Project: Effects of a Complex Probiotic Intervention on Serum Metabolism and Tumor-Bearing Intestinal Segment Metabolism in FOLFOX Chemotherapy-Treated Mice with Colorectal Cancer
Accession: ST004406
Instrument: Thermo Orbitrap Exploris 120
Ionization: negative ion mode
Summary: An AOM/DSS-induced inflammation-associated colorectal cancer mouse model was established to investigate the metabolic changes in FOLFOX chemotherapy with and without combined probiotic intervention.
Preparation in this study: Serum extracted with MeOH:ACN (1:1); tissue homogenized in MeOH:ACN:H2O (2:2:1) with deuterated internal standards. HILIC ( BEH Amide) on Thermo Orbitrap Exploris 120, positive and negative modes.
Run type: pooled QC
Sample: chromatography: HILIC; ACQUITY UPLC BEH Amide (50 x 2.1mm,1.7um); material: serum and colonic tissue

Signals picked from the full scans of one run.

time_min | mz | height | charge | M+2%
2.66 | 267.008 | 2.9e5 | - | -
2.66 | 292.129 | 2.0e5 | - | -
2.66 | 226.057 | 2.0e5 | - | -
2.66 | 156.052 | 1.9e5 | - | -
2.67 | 187.108 | 1.2e6 | - | -
2.67 | 283.077 | 9.9e5 | 1 | -
2.67 | 143.991 | 4.8e5 | - | -
2.68 | 156.990 | 1.8e6 | 1 | -
2.68 | 219.977 | 8.2e5 | - | -
2.68 | 130.050 | 8.0e5 | - | -
2.68 | 299.072 | 5.9e5 | - | -
2.68 | 399.130 | 2.5e5 | - | -
2.68 | 99.006 | 2.1e5 | - | -
2.68 | 223.019 | 1.9e5 | - | -
2.68 | 381.006 | 1.9e5 | - | -
2.68 | 487.235 | 1.7e5 | - | -
2.68 | 301.979 | 1.5e5 | - | -
2.69 | 272.061 | 1.2e6 | 1 | -
2.69 | 371.135 | 8.2e5 | 1 | -
2.69 | 217.047 | 4.7e5 | - | -
2.69 | 259.069 | 3.5e5 | - | -
2.69 | 251.103 | 2.3e5 | - | -
2.69 | 370.139 | 2.1e5 | - | -
2.69 | 275.043 | 2.0e5 | - | -
2.69 | 403.182 | 1.7e5 | - | -
2.69 | 219.047 | 1.7e5 | - | -
2.69 | 340.186 | 1.7e5 | - | -
2.69 | 661.273 | 1.5e5 | - | -
2.70 | 330.122 | 1.2e6 | 1 | -
2.70 | 233.020 | 9.4e5 | - | -
2.70 | 244.043 | 6.3e5 | - | -
2.70 | 253.030 | 5.4e5 | - | -
2.70 | 311.163 | 2.3e5 | - | -
2.70 | 340.070 | 2.2e5 | - | -
2.70 | 248.994 | 1.8e5 | - | -
2.70 | 188.035 | 1.8e5 | - | -
2.70 | 284.061 | 1.8e5 | - | -
2.70 | 358.116 | 1.7e5 | - | -
2.70 | 314.138 | 1.5e5 | - | -
2.71 | 230.046 | 1.9e6 | 1 | -
2.71 | 290.054 | 1.5e6 | 1 | 17
2.71 | 306.032 | 1.4e6 | 1 | 5
2.71 | 236.004 | 1.4e6 | 1 | 3
2.71 | 360.070 | 1.3e6 | 1 | -
2.71 | 369.119 | 9.9e5 | 1 | -
2.71 | 150.039 | 9.1e5 | - | -
2.71 | 226.996 | 6.5e5 | 1 | 31
2.71 | 246.020 | 6.1e5 | - | -
2.71 | 388.034 | 5.2e5 | - | -
2.71 | 319.076 | 4.3e5 | - | -
2.71 | 372.057 | 4.2e5 | 1 | 19
2.71 | 379.084 | 4.1e5 | - | -
2.71 | 308.054 | 4.1e5 | 1 | -
2.71 | 227.066 | 3.4e5 | - | -
2.71 | 259.012 | 3.1e5 | - | -
2.71 | 293.029 | 3.0e5 | - | -
2.71 | 395.062 | 2.9e5 | - | -
2.71 | 309.006 | 2.7e5 | - | -
2.71 | 368.123 | 2.7e5 | - | -
2.71 | 258.054 | 2.6e5 | - | -
2.71 | 314.063 | 2.5e5 | - | -
2.71 | 88.004 | 2.4e5 | - | -
2.71 | 261.108 | 2.4e5 | - | -
2.71 | 477.063 | 2.0e5 | - | -
2.71 | 100.040 | 2.0e5 | - | -
2.71 | 147.066 | 1.9e5 | - | -
2.71 | 278.114 | 1.8e5 | - | -
2.71 | 312.049 | 1.8e5 | - | -
2.71 | 391.008 | 1.7e5 | - | -
2.71 | 404.008 | 1.6e5 | - | -
2.72 | 215.032 | 9.7e5 | - | -
2.72 | 211.000 | 9.4e5 | - | -
2.72 | 367.104 | 5.6e5 | - | -
2.72 | 239.076 | 4.8e5 | 1 | -
2.72 | 155.001 | 4.5e5 | - | -
2.72 | 244.129 | 4.3e5 | - | -
2.72 | 113.024 | 3.2e5 | - | -
2.72 | 143.034 | 1.9e5 | - | -
2.72 | 343.098 | 1.8e5 | - | -
2.72 | 353.155 | 1.6e5 | - | -
2.72 | 470.035 | 1.5e5 | - | -
2.72 | 443.113 | 1.5e5 | - | -
2.74 | 258.145 | 1.9e6 | 1 | -
2.74 | 173.092 | 1.8e6 | - | -
2.74 | 309.111 | 5.9e5 | - | -
2.74 | 267.098 | 4.5e5 | - | -
2.74 | 162.939 | 2.4e5 | - | -
2.74 | 179.107 | 1.7e5 | - | -
2.75 | 187.108 | 1.8e6 | 1 | -
2.75 | 302.072 | 1.5e6 | 1 | -
2.75 | 299.005 | 5.3e5 | - | -
2.75 | 283.028 | 4.4e5 | 1 | -
2.75 | 203.999 | 3.1e5 | - | -
2.75 | 359.013 | 2.7e5 | - | -
2.75 | 235.973 | 2.1e5 | - | -
2.75 | 174.992 | 2.0e5 | - | -
2.75 | 272.085 | 1.8e5 | - | -
2.75 | 234.975 | 1.8e5 | - | -
2.75 | 222.951 | 1.7e5 | - | -
2.75 | 148.039 | 1.6e5 | - | -
2.75 | 116.928 | 1.5e5 | - | -
2.75 | 158.988 | 1.5e5 | - | -
2.76 | 203.103 | 1.8e6 | - | -
2.76 | 208.984 | 1.6e6 | - | -
2.76 | 137.035 | 4.7e5 | - | -
2.76 | 167.020 | 2.9e5 | - | -
2.76 | 160.061 | 1.9e5 | - | -
2.76 | 213.124 | 1.8e5 | - | -
2.77 | 304.235 | 9.4e5 | - | -
2.77 | 403.101 | 6.5e5 | - | -
2.77 | 206.010 | 6.3e5 | - | -
2.77 | 272.999 | 5.7e5 | - | -
2.77 | 288.973 | 3.0e5 | - | -
2.77 | 427.125 | 2.5e5 | - | -
2.77 | 371.050 | 1.7e5 | - | -
2.77 | 351.097 | 1.6e5 | - | -
2.78 | 433.068 | 4.8e5 | - | -
2.78 | 306.085 | 4.4e5 | - | -
2.78 | 316.033 | 3.4e5 | - | -
2.78 | 326.995 | 2.6e5 | - | -
2.78 | 387.106 | 2.6e5 | - | -
2.78 | 199.072 | 1.9e5 | - | -
2.79 | 338.011 | 8.1e5 | - | -
2.79 | 628.056 | 2.6e5 | - | -
2.79 | 1143.097 | 2.2e5 | - | -
2.80 | 874.593 | 1.7e6 | 1 | 30
2.80 | 937.099 | 1.6e6 | 2 | -
2.80 | 1062.114 | 1.4e6 | 2 | -
2.80 | 1186.627 | 1.3e6 | 2 | -
2.80 | 79.957 | 1.3e6 | - | -
2.80 | 999.607 | 1.2e6 | 1 | 33
2.80 | 1124.621 | 1.2e6 | 2 | -
2.80 | 812.085 | 1.1e6 | 1 | 23
2.80 | 125.006 | 9.2e5 | - | -
2.80 | 374.035 | 7.9e5 | - | -
2.80 | 125.004 | 4.1e5 | - | -
2.80 | 83.231 | 3.4e5 | - | -
2.80 | 97.122 | 3.3e5 | - | -
2.80 | 560.064 | 2.8e5 | - | -
2.80 | 329.247 | 2.1e5 | - | -
2.80 | 503.041 | 2.1e5 | - | -
2.80 | 905.595 | 1.8e5 | 1 | -
2.80 | 284.946 | 1.7e5 | - | -
2.80 | 111.013 | 1.6e5 | - | -
2.80 | 211.039 | 1.5e5 | - | -
2.80 | 685.077 | 1.5e5 | - | -
2.81 | 227.128 | 5.0e5 | - | -
2.81 | 1072.603 | 3.7e5 | 1 | -
2.81 | 1137.107 | 2.3e5 | 1 | -
2.81 | 1011.594 | 2.1e5 | - | -
2.81 | 183.138 | 1.8e5 | - | -
2.81 | 1198.118 | 1.8e5 | 2 | -
2.81 | 1020.079 | 1.5e5 | - | -
2.83 | 181.028 | 8.8e5 | - | -
2.83 | 205.064 | 6.1e5 | - | -
2.83 | 885.081 | 4.4e5 | 2 | -
2.83 | 1146.098 | 3.6e5 | 1 | -
2.83 | 1037.060 | 3.4e5 | 1 | 44
2.83 | 166.029 | 2.6e5 | - | -
2.83 | 1073.104 | 2.2e5 | 2 | -
2.83 | 306.251 | 2.1e5 | - | -
2.83 | 1199.115 | 1.9e5 | 2 | -
2.84 | 896.072 | 8.1e5 | 1 | 42
2.84 | 304.069 | 7.4e5 | 1 | -
2.84 | 787.031 | 6.7e5 | 1 | 36
2.84 | 1021.085 | 5.9e5 | 1 | 42
2.84 | 912.045 | 4.8e5 | 1 | 46
2.84 | 293.067 | 3.2e5 | - | -
2.85 | 521.033 | 1.5e6 | 1 | 17
2.85 | 242.051 | 1.3e6 | - | -
2.85 | 364.090 | 1.3e6 | 1 | 4
2.85 | 646.046 | 1.1e6 | 1 | 25
2.85 | 537.005 | 1.1e6 | 1 | 27
2.85 | 771.058 | 1.0e6 | 1 | 32
2.85 | 662.017 | 7.2e5 | 1 | 32
2.85 | 367.104 | 6.9e5 | - | -
2.85 | 331.263 | 3.9e5 | 1 | -
2.85 | 322.113 | 3.3e5 | - | -
2.85 | 427.125 | 3.2e5 | - | -
2.85 | 934.025 | 2.3e5 | - | -
2.85 | 187.002 | 2.3e5 | - | -
2.85 | 447.127 | 2.1e5 | - | -
2.85 | 113.024 | 2.1e5 | - | -
2.85 | 918.052 | 1.7e5 | - | -
2.86 | 396.004 | 1.2e6 | 1 | 23
2.86 | 327.232 | 1.1e6 | 1 | -
2.86 | 411.981 | 9.8e5 | 1 | 12
2.86 | 308.097 | 7.5e5 | - | -
2.86 | 320.061 | 6.1e5 | - | -
2.86 | 227.960 | 4.0e5 | - | -
2.86 | 385.221 | 4.0e5 | - | -
2.86 | 683.998 | 3.5e5 | - | -
2.86 | 809.012 | 3.0e5 | - | -
2.86 | 302.051 | 2.9e5 | - | -
2.86 | 793.039 | 2.5e5 | - | -
2.86 | 668.028 | 2.3e5 | - | -
2.86 | 472.235 | 1.8e5 | - | -
2.86 | 396.017 | 1.5e5 | - | -
2.87 | 217.082 | 1.4e6 | - | -
2.87 | 301.201 | 1.2e6 | 1 | -
2.87 | 346.989 | 7.1e5 | - | -
2.87 | 275.031 | 6.9e5 | - | -
2.87 | 331.011 | 6.4e5 | - | -
2.87 | 417.999 | 5.7e5 | - | -
2.87 | 258.082 | 5.2e5 | - | -
2.87 | 558.983 | 5.2e5 | 1 | 23
2.87 | 209.948 | 4.8e5 | - | -
2.87 | 274.060 | 4.3e5 | - | -
2.87 | 198.074 | 3.2e5 | - | -
2.87 | 543.013 | 2.8e5 | - | -
2.87 | 291.005 | 2.8e5 | - | -
2.87 | 323.077 | 2.6e5 | - | -
2.87 | 309.279 | 2.1e5 | - | -
2.87 | 618.144 | 2.0e5 | - | -
2.87 | 574.955 | 2.0e5 | - | -
2.87 | 351.016 | 1.9e5 | - | -
2.87 | 260.022 | 1.8e5 | - | -
2.87 | 286.023 | 1.8e5 | - | -
2.87 | 705.976 | 1.7e5 | - | -
2.87 | 478.007 | 1.6e5 | - | -
2.87 | 830.990 | 1.6e5 | - | -
2.87 | 214.048 | 1.6e5 | - | -
2.87 | 342.096 | 1.5e5 | - | -
2.87 | 312.086 | 1.5e5 | - | -
2.88 | 281.995 | 1.0e6 | - | -
2.88 | 368.116 | 8.4e5 | 1 | 8
2.88 | 266.018 | 8.0e5 | 1 | 15
2.88 | 206.010 | 6.8e5 | - | -
2.88 | 433.973 | 5.2e5 | - | -
2.88 | 333.986 | 3.4e5 | - | -
2.88 | 428.990 | 2.9e5 | - | -
2.88 | 221.984 | 2.6e5 | - | -
2.88 | 493.984 | 2.5e5 | - | -
2.88 | 413.014 | 2.2e5 | - | -
2.88 | 475.122 | 2.0e5 | - | -
2.88 | 580.969 | 2.0e5 | - | -
2.88 | 392.159 | 1.9e5 | - | -
2.88 | 353.005 | 1.7e5 | - | -
2.89 | 267.145 | 8.4e5 | 1 | -
2.89 | 276.101 | 5.2e5 | - | -
2.89 | 288.119 | 3.5e5 | - | -
2.89 | 350.108 | 3.3e5 | - | -
2.89 | 262.085 | 3.0e5 | - | -
2.89 | 363.997 | 2.9e5 | - | -
2.89 | 218.006 | 2.8e5 | 1 | 56
2.89 | 351.114 | 2.6e5 | - | -
2.89 | 349.963 | 2.3e5 | - | -
2.89 | 284.970 | 2.3e5 | - | -
2.89 | 348.021 | 2.1e5 | - | -
2.89 | 355.980 | 1.8e5 | - | -
2.89 | 268.993 | 1.7e5 | - | -
2.90 | 182.031 | 1.4e6 | 1 | -
2.90 | 327.062 | 1.3e6 | 1 | -
2.90 | 341.082 | 8.3e5 | 1 | -
2.90 | 306.096 | 6.4e5 | - | -
2.90 | 325.088 | 3.9e5 | - | -
2.90 | 308.124 | 3.7e5 | - | -
2.90 | 387.070 | 3.1e5 | - | -
2.90 | 403.048 | 2.4e5 | - | -
2.90 | 490.032 | 2.4e5 | - | -
2.90 | 468.041 | 2.1e5 | - | -
2.90 | 329.027 | 2.1e5 | 1 | -
2.90 | 452.064 | 2.0e5 | - | -
2.90 | 139.026 | 1.5e5 | - | -
2.90 | 210.980 | 1.5e5 | - | -
2.91 | 262.069 | 1.5e6 | 1 | -
2.91 | 343.036 | 8.3e5 | - | -
2.91 | 265.043 | 7.0e5 | - | -
2.91 | 278.043 | 6.5e5 | 1 | -
2.91 | 224.958 | 5.9e5 | - | -
2.91 | 322.077 | 5.5e5 | - | -
2.91 | 338.055 | 5.3e5 | - | -
2.91 | 383.121 | 5.0e5 | - | -
2.91 | 167.020 | 4.6e5 | - | -
2.91 | 399.095 | 3.9e5 | - | -
2.91 | 491.153 | 3.8e5 | - | -
2.91 | 163.039 | 3.5e5 | - | -
2.91 | 218.022 | 3.0e5 | - | -
2.91 | 244.077 | 3.0e5 | - | -
2.91 | 281.017 | 3.0e5 | - | -
2.91 | 424.174 | 2.4e5 | - | -
2.91 | 202.048 | 2.3e5 | - | -
2.91 | 425.039 | 1.9e5 | - | -
2.91 | 304.150 | 1.9e5 | - | -
2.91 | 409.065 | 1.8e5 | - | -
2.91 | 485.049 | 1.8e5 | - | -
2.91 | 428.013 | 1.7e5 | - | -
2.91 | 420.057 | 1.5e5 | - | -
2.91 | 402.087 | 1.5e5 | - | -
2.92 | 315.080 | 3.7e5 | - | -
2.92 | 414.074 | 3.1e5 | - | -
2.92 | 299.003 | 2.9e5 | - | -
2.92 | 283.028 | 2.7e5 | - | -
2.92 | 230.114 | 2.4e5 | - | -
2.92 | 283.077 | 2.1e5 | - | -
2.92 | 359.013 | 1.6e5 | - | -
2.92 | 360.046 | 1.5e5 | - | -
2.94 | 247.093 | 2.0e6 | 1 | -
2.94 | 238.049 | 1.1e6 | - | -
2.94 | 219.977 | 4.3e5 | - | -
2.94 | 352.055 | 3.6e5 | - | -
2.94 | 203.999 | 2.2e5 | - | -
2.94 | 443.114 | 2.0e5 | - | -
2.94 | 99.006 | 1.9e5 | - | -
2.94 | 223.081 | 1.6e5 | - | -
2.94 | 174.992 | 1.5e5 | - | -
2.95 | 244.129 | 1.7e6 | - | -
2.95 | 111.019 | 1.6e6 | - | -
2.95 | 202.071 | 1.2e6 | - | -
2.95 | 236.004 | 1.0e6 | 1 | -
2.95 | 173.092 | 6.9e5 | - | -
2.95 | 224.067 | 6.0e5 | - | -
2.95 | 318.129 | 4.0e5 | - | -
2.95 | 243.061 | 3.4e5 | - | -
2.95 | 199.072 | 3.1e5 | - | -
2.95 | 316.088 | 3.0e5 | - | -
2.95 | 237.087 | 2.7e5 | - | -
2.95 | 203.067 | 2.3e5 | - | -
2.96 | 256.067 | 1.2e6 | - | -
2.96 | 272.044 | 7.2e5 | - | -
2.96 | 215.128 | 7.1e5 | 1 | -
2.96 | 128.071 | 5.0e5 | - | -
2.96 | 294.108 | 4.6e5 | - | -
2.96 | 196.061 | 4.3e5 | - | -
2.96 | 226.996 | 3.8e5 | - | -
2.96 | 123.902 | 3.6e5 | - | -
2.96 | 253.030 | 3.6e5 | - | -
2.96 | 158.118 | 3.5e5 | - | -
2.96 | 143.991 | 3.0e5 | - | -
2.96 | 229.082 | 2.4e5 | - | -
2.96 | 236.051 | 2.4e5 | - | -
2.96 | 329.102 | 2.4e5 | - | -
2.96 | 245.077 | 2.4e5 | - | -
2.96 | 344.038 | 2.3e5 | - | -
2.96 | 202.108 | 2.3e5 | - | -
2.96 | 354.045 | 2.0e5 | - | -
2.96 | 345.177 | 1.9e5 | - | -
2.96 | 133.014 | 1.7e5 | - | -
2.96 | 132.030 | 1.7e5 | - | -
2.97 | 283.067 | 1.8e6 | - | -
2.97 | 171.077 | 1.7e6 | - | -
2.97 | 72.993 | 4.8e5 | - | -
2.97 | 337.043 | 4.1e5 | - | -
2.97 | 117.019 | 3.4e5 | - | -
2.97 | 370.021 | 1.5e5 | - | -
2.98 | 116.035 | 1.4e6 | - | -
2.98 | 162.939 | 8.6e5 | - | -
2.98 | 346.992 | 3.6e5 | - | -
2.98 | 119.034 | 3.3e5 | - | -
2.99 | 75.008 | 1.8e6 | - | -
2.99 | 155.020 | 1.2e6 | - | -
2.99 | 154.036 | 6.2e5 | - | -
2.99 | 99.008 | 5.1e5 | - | -
2.99 | 208.072 | 4.9e5 | - | -
2.99 | 187.072 | 3.4e5 | - | -
2.99 | 173.008 | 3.3e5 | - | -
2.99 | 142.998 | 2.2e5 | - | -
2.99 | 314.979 | 2.0e5 | - | -
2.99 | 172.957 | 2.0e5 | - | -
3.00 | 87.008 | 1.3e6 | - | -
3.00 | 159.965 | 8.0e5 | - | -
3.00 | 230.114 | 6.9e5 | - | -
3.00 | 307.122 | 4.9e5 | - | -
3.00 | 253.092 | 4.1e5 | - | -
3.00 | 262.092 | 3.0e5 | - | -
3.00 | 159.029 | 2.2e5 | - | -
3.00 | 214.011 | 1.6e5 | - | -
3.01 | 214.048 | 8.6e5 | - | -
3.01 | 336.970 | 6.5e5 | - | -
3.01 | 407.985 | 4.1e5 | - | -
3.01 | 505.962 | 3.3e5 | - | -
3.01 | 396.978 | 3.0e5 | - | -
3.01 | 412.955 | 2.8e5 | - | -
3.01 | 401.208 | 2.7e5 | - | -
3.01 | 246.020 | 2.7e5 | - | -
3.01 | 510.932 | 2.6e5 | - | -
3.01 | 887.735 | 2.4e5 | - | -
3.01 | 132.946 | 2.3e5 | - | -
3.01 | 638.812 | 2.3e5 | - | -
3.01 | 1104.642 | 1.9e5 | - | -
3.01 | 391.151 | 1.6e5 | - | -
3.01 | 592.931 | 1.5e5 | - | -
3.03 | 842.827 | 1.7e6 | - | -
3.03 | 604.863 | 1.5e6 | 1 | 41
3.03 | 454.916 | 1.4e6 | - | -
3.03 | 980.738 | 1.4e6 | 1 | 90
3.03 | 736.792 | 1.2e6 | - | -
3.03 | 552.894 | 1.1e6 | - | -
3.03 | 844.826 | 1.1e6 | - | -
3.03 | 737.787 | 1.0e6 | - | -
3.03 | 1080.707 | 8.9e5 | - | -
3.03 | 434.946 | 8.8e5 | - | -
3.03 | 356.939 | 7.9e5 | - | -
3.03 | 1002.697 | 7.7e5 | 1 | 47
3.03 | 436.904 | 7.6e5 | - | -
3.03 | 735.796 | 7.0e5 | 2 | -
3.03 | 1078.715 | 7.0e5 | - | -
3.03 | 904.720 | 6.8e5 | 1 | -
3.03 | 338.927 | 6.8e5 | - | -
3.03 | 885.750 | 6.2e5 | - | -
